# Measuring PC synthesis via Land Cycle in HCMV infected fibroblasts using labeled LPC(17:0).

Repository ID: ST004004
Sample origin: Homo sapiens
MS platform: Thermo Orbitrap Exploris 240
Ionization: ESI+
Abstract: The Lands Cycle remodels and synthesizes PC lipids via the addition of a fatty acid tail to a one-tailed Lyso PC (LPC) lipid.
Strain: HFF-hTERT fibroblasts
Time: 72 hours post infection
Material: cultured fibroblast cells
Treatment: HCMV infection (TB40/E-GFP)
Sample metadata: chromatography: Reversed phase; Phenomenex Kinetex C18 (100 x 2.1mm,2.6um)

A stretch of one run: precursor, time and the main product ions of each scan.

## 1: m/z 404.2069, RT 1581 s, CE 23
strong (>30%): 264.5785 212.2554 136.5993 117.3354 71.5203 68.2355 52.3129

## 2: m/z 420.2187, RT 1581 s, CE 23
strong (>30%): 312.0468 228.9642 202.0894 195.7971 170.8755 88.9782 76.9299

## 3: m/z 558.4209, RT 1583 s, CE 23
strong (>30%): 202.0782
medium (5-30%): 321.9716 318.1032 228.9677 159.8011 123.9793 122.0024 89.0600 79.9472 77.0614

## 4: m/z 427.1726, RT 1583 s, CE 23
strong (>30%): 427.1724 202.0778
medium (5-30%): 422.9641 410.8085 393.6884 279.3452 228.9597 216.8050 203.0823 187.8654 128.1125 125.9759

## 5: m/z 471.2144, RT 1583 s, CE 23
strong (>30%): 471.2135 202.0781
medium (5-30%): 287.1241 203.0841 151.9547 98.9048 90.0558 88.9779 51.0226

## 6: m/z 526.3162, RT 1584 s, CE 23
strong (>30%): 202.0782
medium (5-30%): 449.2591 368.8449 292.6821 253.9620 228.9655 203.0818 191.1687 171.0402 114.9451 108.9193 67.0424

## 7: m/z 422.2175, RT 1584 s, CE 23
strong (>30%): 202.0777
medium (5-30%): 266.9219 260.8414 117.0266 78.9377 55.9281

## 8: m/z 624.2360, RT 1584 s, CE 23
strong (>30%): 513.9413 308.7668 275.0680 228.9685 167.0233 113.9755

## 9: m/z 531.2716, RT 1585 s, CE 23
strong (>30%): 531.2713
medium (5-30%): 498.4242 228.9743 219.8974 202.0895 122.8560

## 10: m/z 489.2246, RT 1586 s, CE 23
strong (>30%): 489.2253
weak (<5%): 418.9961 353.8734 312.9795 239.3041 202.0895 92.0706 53.0248

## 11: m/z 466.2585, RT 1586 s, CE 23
strong (>30%): 228.9669 199.1035 139.1507 130.8595 69.8984 67.0814

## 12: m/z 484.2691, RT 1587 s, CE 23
strong (>30%): 484.2749
medium (5-30%): 467.3587 368.3143 338.9080 298.3697 295.3055 241.7812 232.1355 228.9669 221.0488 194.2161 133.0856 81.9361 77.0042 74.0235

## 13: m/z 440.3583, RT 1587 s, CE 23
strong (>30%): 423.1306 360.9890 326.7793 314.8385 260.8008 221.7949 202.0896 200.9718 190.1508 131.0508 116.0626 77.9170

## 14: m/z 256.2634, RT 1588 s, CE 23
strong (>30%): 256.2633

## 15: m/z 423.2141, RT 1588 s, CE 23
strong (>30%): 409.0257 254.9909 224.1387 123.0164 103.9613 62.9622 60.9860

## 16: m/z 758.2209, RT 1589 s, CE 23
strong (>30%): 503.1068 429.0880 415.0369 359.0283 355.0699 299.0616 281.0512
medium (5-30%): 548.9526 369.1221 350.2961 341.0182 339.0919 239.0949 225.0433 221.0846 167.0555 149.0449 123.8363

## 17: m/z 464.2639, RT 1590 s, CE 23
strong (>30%): 361.3819 318.9643 239.8271 117.8905 117.1258 57.0710

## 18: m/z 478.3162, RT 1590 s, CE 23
strong (>30%): 473.4665 446.6621 336.2092 272.9980 228.9640 218.1966 129.1362 56.0807 55.9100

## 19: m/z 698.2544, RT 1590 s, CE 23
strong (>30%): 363.1873 228.9704 225.0441 91.0295

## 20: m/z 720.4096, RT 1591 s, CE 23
strong (>30%): 602.4222 598.3727 539.1824 205.9849 202.0896 171.0548

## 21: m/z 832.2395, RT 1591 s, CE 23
strong (>30%): 355.0689
medium (5-30%): 503.1060 429.0891 415.0348 369.1219 355.0922 299.0623 295.8194 281.0509 239.0953 228.9638 227.7362 221.0839 172.0725 166.2062 126.0683 108.8639 102.1279

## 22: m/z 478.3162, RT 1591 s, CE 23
strong (>30%): 202.0896 160.1897 126.0901 111.9795 105.9881 96.0736

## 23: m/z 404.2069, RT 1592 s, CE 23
strong (>30%): 228.9633 96.8673 88.0712 67.9235

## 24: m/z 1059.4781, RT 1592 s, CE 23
strong (>30%): 696.5280 388.8747 379.2801 287.1128 271.8718 215.0139 123.0429

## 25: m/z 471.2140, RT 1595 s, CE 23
strong (>30%): 471.2135
medium (5-30%): 202.0659
weak (<5%): 357.0688 265.9875 228.9606 93.8621 63.9431

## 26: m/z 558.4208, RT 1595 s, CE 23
strong (>30%): 361.4139 228.9590 208.9409 133.0861 89.0596 73.9497 64.0306 59.9762

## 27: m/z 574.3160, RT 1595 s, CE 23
strong (>30%): 442.4063 234.8533 202.5821 75.5192

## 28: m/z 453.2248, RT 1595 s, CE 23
strong (>30%): 453.2250
medium (5-30%): 228.9650 51.9600
weak (<5%): 134.9583 87.0752

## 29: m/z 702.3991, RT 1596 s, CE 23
strong (>30%): 503.3069 464.0508 334.2225 310.6741 228.9683 133.0860 123.9300 122.0981 89.0597
medium (5-30%): 259.2946

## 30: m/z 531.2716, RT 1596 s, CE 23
strong (>30%): 531.2715
weak (<5%): 348.7833 228.9689 132.9415

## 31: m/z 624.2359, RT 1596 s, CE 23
strong (>30%): 574.3798 491.2908 447.7207 416.3938 178.1976 160.0678 116.0496 84.9415

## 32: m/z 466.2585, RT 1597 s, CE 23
strong (>30%): 452.5370 315.8835 298.3076 228.9672 219.8549 218.1546 185.2010 108.1303

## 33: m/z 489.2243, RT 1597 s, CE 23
strong (>30%): 489.2253
medium (5-30%): 228.9693
weak (<5%): 373.1642 258.1919 258.1723 122.8522

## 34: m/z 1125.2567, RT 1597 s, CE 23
strong (>30%): 993.9358 844.1687 435.0071 399.1557 342.8688 246.9917 228.9657 188.8339 180.9909

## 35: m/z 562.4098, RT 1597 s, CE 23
strong (>30%): 525.4977 239.3903 211.6133 149.6904 139.9992 128.0848 127.4657 123.1718 76.7540

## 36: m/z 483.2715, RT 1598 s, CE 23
strong (>30%): 483.2715
weak (<5%): 469.1251 350.9249 306.2065 228.9638 193.1946 52.9440

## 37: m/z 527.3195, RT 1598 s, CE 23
strong (>30%): 202.0776
medium (5-30%): 328.2065 220.1484 214.0305 203.0831 154.9037 133.0862 84.0483

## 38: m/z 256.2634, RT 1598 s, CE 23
strong (>30%): 256.2633

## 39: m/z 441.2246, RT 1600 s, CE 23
strong (>30%): 441.2244
weak (<5%): 350.0211 329.2723 308.9677 228.9708 126.1181 106.1186

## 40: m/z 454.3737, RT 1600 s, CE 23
strong (>30%): 283.1750 123.8799 60.0648

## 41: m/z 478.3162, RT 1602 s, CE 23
strong (>30%): 434.3096 315.9024 228.9687 227.9934 141.0121 104.1407 82.9609 71.0793

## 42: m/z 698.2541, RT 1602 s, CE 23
strong (>30%): 495.6711 477.1280 349.9948 228.9719 228.9600 221.0843 102.1156 93.0966

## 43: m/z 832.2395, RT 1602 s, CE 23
strong (>30%): 355.0696 299.0622
medium (5-30%): 631.4271 614.1244 607.5959 503.1077 480.9566 429.0890 359.0284 281.0516 221.0852 108.0638

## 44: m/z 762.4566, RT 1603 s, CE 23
strong (>30%): 632.7127 611.6672 576.7014 499.2732 479.1292 340.1571 301.0613 296.7450 291.0371 282.0527 262.7204 202.0893 184.0737 177.1124 151.0023 149.9927 97.0473 89.0598

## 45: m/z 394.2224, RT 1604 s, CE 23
strong (>30%): 351.2633 228.9726 228.9594 218.1519 202.0895 142.9388 86.9653 56.8892

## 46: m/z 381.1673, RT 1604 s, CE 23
strong (>30%): 381.1671
weak (<5%): 201.9231 199.8057 157.0914 101.0723 90.0273 71.0094 51.0172

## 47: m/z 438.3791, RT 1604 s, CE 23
strong (>30%): 319.3401 246.3070 122.0326 116.9506 110.0272 80.0998

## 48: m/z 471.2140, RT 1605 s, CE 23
strong (>30%): 471.2139
weak (<5%): 384.0695 88.9780

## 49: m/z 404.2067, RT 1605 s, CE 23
strong (>30%): 404.2099 362.4460 247.0690 228.9702 55.9223

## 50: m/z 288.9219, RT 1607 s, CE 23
strong (>30%): 256.2646 220.9353 69.0242 66.0179

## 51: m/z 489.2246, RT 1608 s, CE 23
strong (>30%): 489.2252
weak (<5%): 445.2095 443.6511 197.1181 66.0844

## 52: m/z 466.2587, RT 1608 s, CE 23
strong (>30%): 372.9586 364.0957 257.1678 228.9670 226.1673 80.0696

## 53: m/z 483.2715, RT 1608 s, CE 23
strong (>30%): 467.3582 232.9931 228.9696 133.0858 54.9948

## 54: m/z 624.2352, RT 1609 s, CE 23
strong (>30%): 444.1833 312.8711 145.1618 138.8292 79.9811

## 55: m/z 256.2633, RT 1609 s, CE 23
strong (>30%): 256.2632

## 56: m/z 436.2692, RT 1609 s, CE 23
strong (>30%): 329.6740 298.2280 288.1418 233.2669 228.9734 228.9613 215.7824 155.1591 91.9516 87.0981 84.9353 81.0817

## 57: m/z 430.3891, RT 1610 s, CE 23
strong (>30%): 430.3888 311.2943
medium (5-30%): 409.1826 361.0276 360.0287 235.7917 210.1814 88.9782 73.9397 58.0261

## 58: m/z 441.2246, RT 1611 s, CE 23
strong (>30%): 441.2246
weak (<5%): 202.0895 60.0074

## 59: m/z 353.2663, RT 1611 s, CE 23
strong (>30%): 353.2661
weak (<5%): 278.9541 216.9433 125.9433 88.9780

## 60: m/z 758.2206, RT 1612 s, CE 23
strong (>30%): 503.1072 429.0892 415.0363 359.0291 355.0704 299.0615
medium (5-30%): 712.5013 475.0050 350.2549 341.0195 295.1037 281.0515 239.0954 228.9675 225.0434 221.0850 184.0738 149.0453

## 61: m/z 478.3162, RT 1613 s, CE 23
strong (>30%): 219.6978 202.0895 117.2189 89.6268 89.0927 75.2698 70.1893 58.9536 51.4186

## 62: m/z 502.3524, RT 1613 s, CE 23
strong (>30%): 502.3574 415.0383 305.7629 299.0616 290.7261 289.3358 281.0507 259.9458 228.9687 187.0826 186.2395 91.0693 86.9289

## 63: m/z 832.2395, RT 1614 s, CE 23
strong (>30%): 355.0700 299.0620
medium (5-30%): 429.0913 415.0381 413.8907 377.0685 369.8108 368.8374 359.0310 357.0768 284.9682 281.0513 239.0947 221.0842 209.8469 163.1637 125.1178 123.9584

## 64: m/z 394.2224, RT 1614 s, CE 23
strong (>30%): 249.7437 228.9686 155.0396 51.0217

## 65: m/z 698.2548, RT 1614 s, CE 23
strong (>30%): 635.8256 577.0738 411.3738 380.7032 242.8744 193.9498 177.7985 175.0383 131.9677 80.9477

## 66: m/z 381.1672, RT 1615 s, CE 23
strong (>30%): 381.1672
weak (<5%): 304.8729 228.9701 133.0935 50.9803

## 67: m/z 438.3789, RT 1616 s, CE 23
strong (>30%): 228.9677 59.9659

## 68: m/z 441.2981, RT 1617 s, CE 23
strong (>30%): 441.2957
medium (5-30%): 373.9403 335.1174 311.2010 240.9620 219.9761 216.9358 116.0798 75.0719 57.0817 50.9077

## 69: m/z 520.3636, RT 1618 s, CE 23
strong (>30%): 501.3560 333.0817 331.6994 319.1511 297.7116 228.9727 228.9602 171.1006 126.0826 82.0404 79.0605

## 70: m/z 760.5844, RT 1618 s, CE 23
strong (>30%): 184.0733
medium (5-30%): 760.5816 505.1060 503.1063 431.0861 429.0899 417.0338 415.0356 361.0250 357.0690 355.0699 301.0603 300.0630 299.0615 283.0481 282.0518 281.0518 149.0452

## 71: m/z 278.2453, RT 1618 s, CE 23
strong (>30%): 278.2452
medium (5-30%): 202.0895
weak (<5%): 228.9699 228.9554 68.0070

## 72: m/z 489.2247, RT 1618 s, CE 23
strong (>30%): 489.2252
weak (<5%): 418.9966 377.1875 346.7781 315.7944 280.3033 228.9619 147.1656 88.9780 78.0120

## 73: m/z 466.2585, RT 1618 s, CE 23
strong (>30%): 356.9342 217.9530 110.9958 66.9382

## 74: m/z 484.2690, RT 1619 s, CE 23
strong (>30%): 484.2753
medium (5-30%): 467.3596 327.2022 314.7030 228.9658 213.9523 89.0599 56.0803
